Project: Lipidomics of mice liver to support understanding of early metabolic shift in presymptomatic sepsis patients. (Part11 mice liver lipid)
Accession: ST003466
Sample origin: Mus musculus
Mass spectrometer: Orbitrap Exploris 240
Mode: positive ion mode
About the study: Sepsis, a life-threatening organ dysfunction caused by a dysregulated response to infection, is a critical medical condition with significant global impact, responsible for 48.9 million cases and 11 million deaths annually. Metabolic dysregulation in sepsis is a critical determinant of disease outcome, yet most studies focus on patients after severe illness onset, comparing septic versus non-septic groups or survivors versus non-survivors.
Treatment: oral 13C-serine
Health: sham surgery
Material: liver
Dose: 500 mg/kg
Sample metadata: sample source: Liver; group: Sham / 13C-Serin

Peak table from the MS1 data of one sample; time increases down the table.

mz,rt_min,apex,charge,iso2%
1066.133,13.39,1.8e5,-,-
799.668,13.40,7.0e5,1,-
780.591,13.40,6.8e5,1,-
1190.316,13.40,6.0e5,1,105
1008.748,13.40,5.4e5,-,-
667.528,13.40,4.8e5,1,-
840.651,13.40,4.5e5,1,-
822.641,13.40,4.4e5,1,-
1271.188,13.40,3.7e5,-,-
1020.758,13.40,3.7e5,-,-
1020.557,13.40,3.5e5,-,-
1086.248,13.40,3.4e5,1,98
1032.168,13.40,3.3e5,-,-
875.646,13.40,3.3e5,-,-
1051.156,13.40,3.2e5,-,-
807.599,13.40,3.2e5,-,-
831.611,13.40,3.1e5,-,-
1031.965,13.40,3.1e5,-,-
853.302,13.40,3.0e5,3,-
843.798,13.40,2.9e5,3,-
663.575,13.40,2.8e5,-,-
1032.368,13.40,2.7e5,-,-
653.511,13.40,2.6e5,-,-
964.709,13.40,2.4e5,-,-
614.551,13.40,2.3e5,-,-
1164.283,13.40,2.2e5,-,-
1162.282,13.40,1.9e5,-,-
744.207,13.41,7.8e5,1,53
826.569,13.41,3.2e5,-,-
824.450,13.41,2.3e5,-,-
862.637,13.41,2.2e5,3,-
220.935,13.41,2.1e5,-,-
1270.939,13.41,2.0e5,2,-
862.809,13.41,2.0e5,2,-
915.880,13.41,1.7e5,-,-
553.407,13.41,1.7e5,-,-
924.270,13.42,7.3e5,1,75
1197.219,13.42,3.3e5,1,-
649.517,13.42,3.1e5,-,-
872.817,13.42,3.0e5,-,-
742.414,13.42,2.9e5,-,-
1300.210,13.42,2.8e5,-,-
665.494,13.42,2.6e5,-,-
1299.960,13.42,2.6e5,-,-
1285.701,13.42,2.5e5,-,-
742.556,13.42,2.5e5,-,-
1256.179,13.42,2.3e5,-,-
872.646,13.42,2.3e5,-,-
1055.784,13.42,2.2e5,-,-
939.098,13.42,2.1e5,-,-
742.270,13.42,2.0e5,-,-
1032.567,13.42,1.9e5,-,-
872.984,13.42,1.6e5,-,-
979.763,13.42,1.5e5,-,-
1055.182,13.43,3.0e5,-,-
1066.992,13.43,2.6e5,-,-
1043.373,13.43,2.3e5,-,-
882.324,13.43,2.2e5,3,-
1314.720,13.43,2.2e5,-,-
1079.001,13.43,2.0e5,-,-
758.854,13.43,1.9e5,-,-
644.562,13.43,1.8e5,-,-
928.268,13.43,1.5e5,-,-
1067.192,13.44,4.6e5,-,-
1055.584,13.44,3.4e5,-,-
1066.791,13.44,3.3e5,-,-
892.164,13.44,3.2e5,-,-
1043.574,13.44,3.0e5,-,-
882.491,13.44,2.8e5,-,-
1078.399,13.44,2.6e5,-,-
866.666,13.44,2.6e5,1,-
767.148,13.44,2.4e5,-,-
1078.198,13.44,2.2e5,-,-
767.432,13.44,2.0e5,-,-
1090.609,13.44,2.0e5,-,-
1329.229,13.44,1.7e5,-,-
760.463,13.44,1.5e5,-,-
758.997,13.44,1.3e5,-,-
750.707,13.45,3.1e5,-,-
1055.383,13.45,2.9e5,-,-
1078.801,13.45,2.8e5,-,-
901.839,13.45,2.6e5,3,-
1102.018,13.45,2.5e5,-,-
767.289,13.45,2.4e5,-,-
911.513,13.45,2.4e5,-,-
1343.490,13.45,2.3e5,-,-
1343.741,13.45,2.1e5,-,-
911.345,13.45,2.1e5,-,-
1314.469,13.45,2.0e5,2,-
1067.393,13.45,1.9e5,-,-
1328.980,13.45,1.8e5,-,-
849.272,13.45,1.6e5,-,-
1101.616,13.46,3.0e5,-,-
792.165,13.46,2.8e5,-,-
1090.007,13.46,2.6e5,-,-
775.436,13.46,2.5e5,-,-
892.333,13.46,1.8e5,-,-
344.228,13.46,1.3e5,-,-
774.636,13.48,9.0e5,1,13
1078.601,13.48,3.6e5,-,-
1101.817,13.48,2.9e5,-,-
1090.208,13.48,2.7e5,-,-
1113.424,13.48,2.6e5,-,-
1358.001,13.48,2.5e5,-,-
1113.626,13.48,2.4e5,-,-
602.548,13.48,2.2e5,-,-
940.701,13.48,2.1e5,-,-
775.724,13.48,2.1e5,-,-
1089.807,13.48,2.1e5,-,-
792.307,13.48,2.1e5,-,-
1090.410,13.48,2.0e5,-,-
921.019,13.48,2.0e5,-,-
921.185,13.48,1.9e5,-,-
901.667,13.48,1.8e5,3,-
783.729,13.48,1.7e5,-,-
911.674,13.48,1.5e5,-,-
1358.504,13.48,1.5e5,-,-
836.955,13.48,1.5e5,-,-
1358.252,13.48,1.3e5,-,-
1026.283,13.49,8.7e5,1,83
786.307,13.49,8.5e5,1,58
990.186,13.49,8.1e5,1,57
1005.166,13.49,7.2e5,1,93
989.184,13.49,6.8e5,-,-
580.567,13.49,2.8e5,1,-
967.211,13.49,2.7e5,-,-
784.016,13.49,2.5e5,-,-
800.455,13.49,2.4e5,-,-
844.642,13.49,2.2e5,1,-
848.271,13.49,2.1e5,-,-
1025.262,13.49,1.6e5,-,-
432.280,13.49,1.6e5,-,-
940.534,13.49,1.5e5,-,-
1387.275,13.49,1.4e5,-,-
1176.292,13.49,1.4e5,1,102
1416.545,13.49,1.3e5,-,-
850.669,13.50,3.5e5,1,-
968.209,13.50,3.1e5,1,-
1113.224,13.50,2.7e5,-,-
1125.233,13.50,2.6e5,-,-
808.607,13.50,2.5e5,-,-
304.300,13.50,2.4e5,-,-
1148.251,13.50,2.2e5,-,-
930.860,13.50,2.0e5,-,-
1125.033,13.50,2.0e5,-,-
949.873,13.50,2.0e5,3,-
930.690,13.50,1.7e5,3,-
816.897,13.50,1.7e5,-,-
1124.629,13.50,1.6e5,-,-
1125.435,13.50,1.5e5,-,-
1165.282,13.50,1.5e5,-,-
792.453,13.50,1.5e5,-,-
418.880,13.50,1.4e5,-,-
808.892,13.50,1.4e5,-,-
998.290,13.50,1.4e5,-,-
833.622,13.51,3.4e5,-,-
800.313,13.51,2.3e5,-,-
959.714,13.51,2.3e5,3,-
1148.048,13.51,2.2e5,-,-
808.749,13.51,2.2e5,-,-
1124.832,13.51,2.1e5,-,-
969.387,13.51,1.9e5,-,-
1148.450,13.51,1.9e5,-,-
1137.043,13.51,1.9e5,-,-
1136.842,13.51,1.8e5,-,-
572.437,13.51,1.7e5,-,-
1102.214,13.51,1.6e5,-,-
817.326,13.51,1.5e5,-,-
798.636,13.51,1.4e5,-,-
824.653,13.52,1.4e6,1,-
569.433,13.52,8.3e5,1,12
576.535,13.52,5.2e5,1,-
624.557,13.52,3.8e5,-,-
590.551,13.52,3.8e5,1,-
730.576,13.52,2.2e5,-,-
862.289,13.52,2.2e5,-,-
278.893,13.52,2.1e5,-,-
645.486,13.52,2.0e5,-,-
969.556,13.52,2.0e5,-,-
1183.477,13.52,2.0e5,-,-
242.121,13.52,1.8e5,-,-
959.881,13.52,1.7e5,-,-
1000.289,13.52,1.6e5,-,-
842.060,13.52,1.5e5,-,-
553.459,13.52,1.4e5,-,-
952.300,13.53,6.3e5,1,78
806.607,13.53,4.8e5,1,-
980.333,13.53,3.9e5,1,75
629.512,13.53,3.8e5,-,-
817.191,13.53,3.5e5,1,67
945.200,13.53,2.3e5,-,-
979.394,13.53,2.3e5,-,-
929.221,13.53,1.9e5,-,-
979.564,13.53,1.5e5,-,-
714.603,13.54,7.1e5,1,-
614.551,13.54,5.4e5,1,-
523.451,13.54,4.7e5,1,-
728.618,13.54,4.2e5,1,-
717.542,13.54,2.8e5,-,-
712.585,13.54,2.8e5,1,-
760.583,13.54,2.8e5,-,-
684.203,13.54,2.5e5,-,-
541.462,13.54,2.2e5,-,-
667.527,13.54,2.2e5,-,-
579.418,13.54,2.1e5,-,-
662.572,13.54,2.0e5,-,-
563.444,13.55,6.5e5,1,-
586.520,13.55,3.0e5,-,-
1058.255,13.55,2.6e5,-,-
600.537,13.55,2.5e5,-,-
753.561,13.55,2.0e5,-,-
686.202,13.55,1.8e5,-,-
440.358,13.55,1.7e5,-,-
1061.255,13.55,1.6e5,-,-
892.542,13.55,1.6e5,-,-
394.352,13.55,1.5e5,-,-
424.897,13.55,1.4e5,-,-
994.347,13.56,9.4e5,1,80
1008.351,13.56,7.6e5,1,57
1007.344,13.56,5.0e5,-,-
989.245,13.56,4.7e5,-,-
1015.265,13.56,4.7e5,-,-
226.952,13.56,1.7e5,-,-
1206.091,13.56,1.6e5,-,-
716.437,13.56,1.6e5,-,-
1012.265,13.57,1.1e6,-,-
1137.252,13.57,9.0e5,1,-
1038.321,13.57,4.4e5,-,-
1029.282,13.57,3.5e5,-,-
228.105,13.57,2.9e5,-,-
655.527,13.57,2.1e5,-,-
668.619,13.57,1.6e5,-,-
893.625,13.58,5.0e5,1,-
710.518,13.58,4.9e5,-,-
780.590,13.60,1.3e6,-,-
826.668,13.60,9.5e5,1,-
299.062,13.60,5.6e5,-,-
227.451,13.60,5.6e5,-,-
688.583,13.60,4.8e5,-,-
654.580,13.60,3.2e5,-,-
426.320,13.60,3.1e5,-,-
388.254,13.60,3.0e5,-,-
978.761,13.60,2.9e5,-,-
1167.255,13.61,1.4e6,1,-
1147.493,13.61,9.9e5,-,-
903.653,13.61,8.5e5,-,-
686.440,13.61,7.6e5,-,-
897.634,13.61,6.5e5,-,-
359.029,13.61,5.9e5,-,-
878.642,13.61,5.6e5,-,-
965.622,13.61,4.2e5,-,-
890.662,13.61,4.1e5,-,-
338.342,13.61,3.8e5,-,-
965.783,13.61,3.5e5,-,-
610.625,13.61,3.5e5,-,-
804.487,13.61,3.4e5,-,-
964.780,13.61,3.2e5,-,-
1139.253,13.61,2.9e5,-,-
528.410,13.61,2.9e5,-,-
540.447,13.61,2.9e5,-,-
682.486,13.61,2.3e5,-,-
709.515,13.62,1.2e6,-,-
1173.339,13.62,9.9e5,-,-
790.632,13.62,8.5e5,-,-
904.658,13.62,8.1e5,-,-
825.623,13.62,7.6e5,1,-
810.603,13.62,7.1e5,-,-
355.070,13.62,5.9e5,-,-
1252.285,13.62,5.3e5,-,-
783.575,13.62,4.5e5,-,-
1112.284,13.62,4.2e5,-,-
1194.221,13.62,4.1e5,1,-
665.460,13.62,4.1e5,-,-
782.080,13.62,3.6e5,-,-
285.010,13.62,3.6e5,-,-
871.622,13.63,4.5e5,-,-
558.421,13.63,2.1e5,-,-
693.565,13.64,9.6e5,-,-
732.590,13.64,2.7e5,-,-
981.333,13.64,2.6e5,-,-
1134.254,13.65,1.1e6,-,-
814.284,13.65,1.0e6,1,56
614.571,13.65,8.9e5,1,-
1191.315,13.65,8.5e5,1,72
628.588,13.65,6.4e5,1,-
1163.283,13.65,4.0e5,-,-
659.483,13.65,3.7e5,1,-
952.301,13.65,3.7e5,-,-
313.274,13.65,3.3e5,-,-
440.358,13.65,2.3e5,-,-
1074.306,13.65,1.7e5,-,-
572.437,13.65,1.7e5,-,-
354.285,13.65,1.6e5,-,-
696.650,13.65,1.6e5,-,-
569.514,13.66,1.9e5,-,-
710.394,13.66,1.4e5,-,-
786.601,13.66,1.3e5,-,-
350.254,13.66,1.3e5,-,-
684.240,13.67,4.9e5,-,-
685.241,13.67,3.7e5,1,-
651.532,13.67,2.0e5,-,-
245.100,13.67,1.9e5,-,-
969.736,13.67,1.5e5,1,-
1118.224,13.67,1.4e5,-,-
566.570,13.67,1.3e5,-,-
742.281,13.68,7.0e5,1,44
1186.019,13.68,5.9e5,1,-
1133.275,13.68,2.5e5,-,-
1073.308,13.68,1.6e5,-,-
992.740,13.68,1.3e5,-,-
782.609,13.69,3.9e5,1,-
1386.192,13.69,3.3e5,1,-
1442.256,13.69,2.7e5,1,-
756.591,13.69,2.3e5,1,-
1132.274,13.69,1.9e5,-,-
640.585,13.70,8.8e5,1,-
654.604,13.70,8.5e5,1,14
1212.033,13.70,5.8e5,1,31
577.517,13.70,3.5e5,1,-
595.530,13.70,2.8e5,1,-
679.482,13.70,1.6e5,-,-
1262.048,13.72,5.2e5,1,46
668.617,13.72,3.8e5,1,-
675.470,13.72,1.5e5,-,-
236.168,13.72,1.4e5,-,-
744.454,13.72,1.4e5,-,-
720.539,13.72,1.4e5,-,-
686.551,13.72,1.3e5,-,-
681.484,13.73,7.6e5,-,-
718.634,13.73,4.1e5,1,-
523.451,13.73,3.0e5,1,-
674.608,13.73,3.0e5,1,-
341.305,13.73,2.9e5,-,-
1312.067,13.73,2.8e5,1,-
950.323,13.73,2.3e5,1,-
613.462,13.73,2.2e5,-,-
729.498,13.73,2.1e5,1,-
892.678,13.73,2.0e5,1,-
735.515,13.73,1.8e5,-,-
368.425,13.73,1.8e5,-,-
1325.174,13.73,1.7e5,-,-
541.461,13.73,1.6e5,-,-
698.593,13.73,1.5e5,-,-
1297.145,13.74,6.4e5,1,74
688.586,13.74,5.3e5,1,-
1352.205,13.74,5.1e5,1,-
1296.144,13.74,4.4e5,-,-
1339.189,13.74,2.1e5,-,-
964.326,13.74,1.8e5,-,-
331.248,13.74,1.6e5,-,-
453.344,13.74,1.4e5,-,-
693.567,13.75,1.1e6,1,-
623.501,13.75,4.7e5,1,-
866.664,13.75,4.0e5,1,-
760.462,13.75,1.9e5,-,-
744.671,13.75,1.7e5,-,-
520.485,13.75,1.6e5,-,-
665.497,13.75,1.6e5,-,-
908.275,13.75,1.3e5,-,-
980.332,13.76,8.7e5,1,67
645.534,13.76,5.5e5,-,-
680.619,13.76,5.0e5,-,-
931.222,13.76,2.7e5,-,-
889.233,13.76,2.7e5,1,82
929.217,13.76,2.5e5,1,-
339.290,13.76,2.4e5,-,-
945.200,13.76,2.2e5,1,104
603.536,13.76,1.8e5,-,-
653.572,13.76,1.6e5,-,-
716.522,13.76,1.3e5,-,-
952.300,13.77,8.0e5,1,77
1241.178,13.77,5.7e5,-,-
601.517,13.77,4.1e5,1,-
711.516,13.77,2.2e5,-,-
579.535,13.77,2.1e5,-,-
689.615,13.77,1.7e5,-,-
1164.283,13.77,1.6e5,-,-
418.880,13.77,1.4e5,-,-
769.561,13.77,1.3e5,-,-
746.326,13.78,7.3e5,1,-
730.352,13.78,2.1e5,-,-
758.606,13.79,4.5e5,1,-
1059.256,13.79,3.6e5,1,60
1058.256,13.79,2.9e5,-,-
282.905,13.79,1.9e5,-,-
781.585,13.79,1.4e5,-,-
602.587,13.80,8.8e5,1,16
693.687,13.81,1.0e6,1,17
576.572,13.81,8.6e5,1,18
667.671,13.81,7.8e5,1,14
774.602,13.81,4.5e5,1,-
658.554,13.81,3.8e5,-,-
632.538,13.81,2.9e5,1,-
679.673,13.81,2.0e5,-,-
868.681,13.81,1.9e5,1,-
817.608,13.81,1.4e5,-,-
653.656,13.81,1.3e5,-,-
566.549,13.83,2.0e5,-,-
1116.323,13.83,1.6e5,1,-
733.540,13.83,1.3e5,-,-
